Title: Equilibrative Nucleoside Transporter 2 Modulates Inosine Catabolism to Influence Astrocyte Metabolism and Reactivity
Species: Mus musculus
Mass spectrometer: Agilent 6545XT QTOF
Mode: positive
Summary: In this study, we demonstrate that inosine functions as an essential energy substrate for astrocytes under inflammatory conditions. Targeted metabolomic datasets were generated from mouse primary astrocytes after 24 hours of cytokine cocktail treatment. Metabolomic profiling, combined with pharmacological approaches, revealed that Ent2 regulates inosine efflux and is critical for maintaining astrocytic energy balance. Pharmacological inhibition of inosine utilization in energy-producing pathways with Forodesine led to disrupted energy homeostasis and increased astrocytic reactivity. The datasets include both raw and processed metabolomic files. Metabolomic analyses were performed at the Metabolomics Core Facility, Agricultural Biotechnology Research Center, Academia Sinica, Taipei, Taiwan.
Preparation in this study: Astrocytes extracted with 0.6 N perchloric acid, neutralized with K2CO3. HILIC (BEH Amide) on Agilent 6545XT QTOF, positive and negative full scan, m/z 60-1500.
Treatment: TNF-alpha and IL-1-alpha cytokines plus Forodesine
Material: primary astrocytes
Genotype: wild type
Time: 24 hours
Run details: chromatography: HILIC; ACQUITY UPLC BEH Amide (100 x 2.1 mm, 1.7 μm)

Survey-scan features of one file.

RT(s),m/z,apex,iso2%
7,195.138,3.6e2,-
8,153.091,3.2e2,-
9,196.169,3.8e2,-
10,118.123,3.6e2,-
10,169.086,3.1e2,-
11,85.065,3.0e2,-
12,112.076,3.6e2,-
12,99.044,3.1e2,-
12,184.180,3.0e2,-
12,101.060,3.9e2,-
13,112.095,4.1e2,-
13,81.913,3.1e2,-
13,127.074,2.8e2,-
13,157.975,2.5e2,-
15,183.103,2.6e2,-
15,180.101,2.6e2,-
15,274.910,4.7e2,-
15,169.133,2.7e2,-
16,198.196,3.6e2,-
16,125.025,3.1e2,-
17,101.008,2.8e2,-
17,251.981,2.5e2,-
19,95.060,2.5e2,-
21,124.076,4.9e2,-
21,217.104,3.4e2,-
21,211.134,2.8e2,-
21,483.414,3.1e2,-
22,94.065,3.1e2,-
22,127.075,3.1e2,-
22,180.978,2.7e2,-
23,109.101,3.6e2,-
24,101.008,3.2e2,-
24,143.018,3.3e2,-
25,115.076,3.0e2,-
25,180.102,2.9e2,-
28,483.413,3.0e2,-
28,393.286,3.5e2,-
29,153.138,3.7e2,-
29,112.076,3.2e2,-
29,217.104,3.2e2,-
30,169.133,3.2e2,-
30,101.060,3.8e2,-
32,195.138,3.5e2,-
32,115.076,2.7e2,-
33,121.101,4.3e2,-
33,82.065,3.4e2,-
33,124.076,6.0e2,-
33,79.054,3.0e2,-
34,266.865,3.5e2,-
34,217.104,3.5e2,-
34,180.979,2.8e2,-
35,99.044,4.0e2,-
35,356.855,3.8e2,-
36,118.122,4.2e2,-
36,447.344,3.0e2,-
37,75.092,4.6e2,-
37,101.008,2.9e2,-
37,142.123,2.6e2,-
37,153.091,3.3e2,-
38,97.065,6.5e2,-
38,81.913,3.3e2,-
38,180.102,2.7e2,-
38,143.018,3.8e2,-
39,125.025,3.3e2,-
39,483.414,2.8e2,-
39,184.180,3.3e2,-
40,123.055,3.9e2,-
40,146.926,2.9e2,-
40,251.981,3.1e2,-
40,157.975,2.8e2,-
41,247.003,2.7e2,-
42,124.076,6.1e2,-
42,140.002,3.7e2,-
43,156.139,3.6e2,-
44,112.076,3.1e2,-
44,180.978,2.8e2,-
44,101.060,3.1e2,-
45,123.092,4.2e2,-
45,169.086,3.7e2,-
46,196.169,4.5e2,-
46,99.044,4.3e2,-
47,115.076,3.2e2,-
47,217.104,2.6e2,-
48,659.285,9.9e2,-
48,675.260,8.3e2,-
48,637.304,1.1e3,-
48,752.402,5.6e2,-
48,727.382,5.1e2,-
48,85.065,3.0e2,-
49,444.379,1.1e3,-
49,686.356,8.4e2,-
49,167.055,7.1e2,-
49,628.192,6.3e2,-
49,502.315,1.2e3,-
49,313.273,1.1e3,-
49,485.289,9.9e2,-
49,437.193,9.3e2,-
49,281.051,8.6e2,-
49,445.119,8.6e2,-
49,207.032,8.1e2,-
49,480.156,6.9e2,-
49,149.045,6.7e2,-
49,389.112,6.1e2,-
49,77.038,5.6e2,-
49,107.086,5.6e2,-
49,109.101,4.8e2,-
50,408.367,9.3e2,-
50,452.394,8.4e2,-
50,496.420,8.3e2,-
50,91.054,8.0e2,-
50,392.254,7.7e2,-
50,292.201,7.6e2,-
50,562.324,7.2e2,-
50,364.342,6.8e2,-
50,540.446,6.5e2,-
50,518.299,5.7e2,-
50,628.498,3.6e2,-
50,380.337,1.5e3,-
50,281.137,1.2e3,-
50,468.388,1.2e3,-
50,512.415,9.0e2,-
50,372.976,8.1e2,-
50,363.310,7.0e2,-
50,959.885,5.1e2,-
50,482.404,4.5e2,-
50,526.430,4.2e2,-
50,502.372,4.1e2,-
50,458.348,3.7e2,-
51,485.964,1.3e3,-
51,719.929,1.0e3,-
51,604.944,8.7e2,-
51,1074.871,8.4e2,-
51,840.905,8.3e2,-
51,957.888,8.1e2,-
51,725.920,7.8e2,-
51,489.959,7.4e2,-
51,838.908,7.2e2,-
51,606.941,5.8e2,-
51,1072.872,5.6e2,-
51,142.122,4.4e2,-
51,1191.852,4.0e2,-
51,1193.848,3.3e2,-
51,1078.865,3.2e2,-
51,387.192,9.5e2,-
51,955.891,7.1e2,-
51,1076.867,5.8e2,-
51,842.902,3.9e2,-
52,836.911,3.8e2,-
52,138.127,4.5e2,-
52,289.292,4.1e2,-
52,228.195,3.5e2,-
53,602.946,5.7e2,-
54,253.997,6.3e2,-
54,304.299,4.6e2,-
55,246.242,9.0e2,-
55,190.126,5.3e2,-
55,142.122,3.5e2,-
55,59.049,1.4e3,-
55,472.311,1.3e3,-
55,251.999,1.1e3,-
55,516.337,1.1e3,-
55,340.232,7.7e2,-
55,218.211,6.8e2,-
55,323.170,5.2e2,-
55,953.892,3.4e2,-
56,285.290,1.3e3,-
56,432.278,1.3e3,-
56,388.253,1.3e3,-
56,476.306,9.1e2,-
56,82.998,8.7e2,-
56,124.025,8.3e2,-
56,172.133,6.3e2,-
57,112.076,3.0e2,-
59,175.152,4.5e2,-
59,101.008,2.6e2,-
60,327.200,7.9e2,-
60,305.157,7.6e2,-
60,104.107,7.2e2,-
60,194.117,1.2e3,-
60,141.110,6.9e2,-
60,152.070,5.7e2,-
60,93.070,4.1e2,-
61,129.139,5.8e2,-
61,254.008,5.3e2,-
61,215.223,1.1e3,-
61,473.264,8.2e2,-
61,203.223,7.3e2,-
61,434.311,4.2e2,-
61,146.165,4.1e2,-
61,255.003,4.1e2,-
62,124.076,5.6e2,-
62,724.884,2.8e2,-
62,127.123,4.0e2,-
62,227.184,3.5e2,-
64,222.112,3.3e2,-
65,1076.866,4.9e2,-
65,116.071,2.8e2,-
66,212.118,1.3e3,-
66,344.227,9.0e2,-
66,1072.871,3.9e2,-
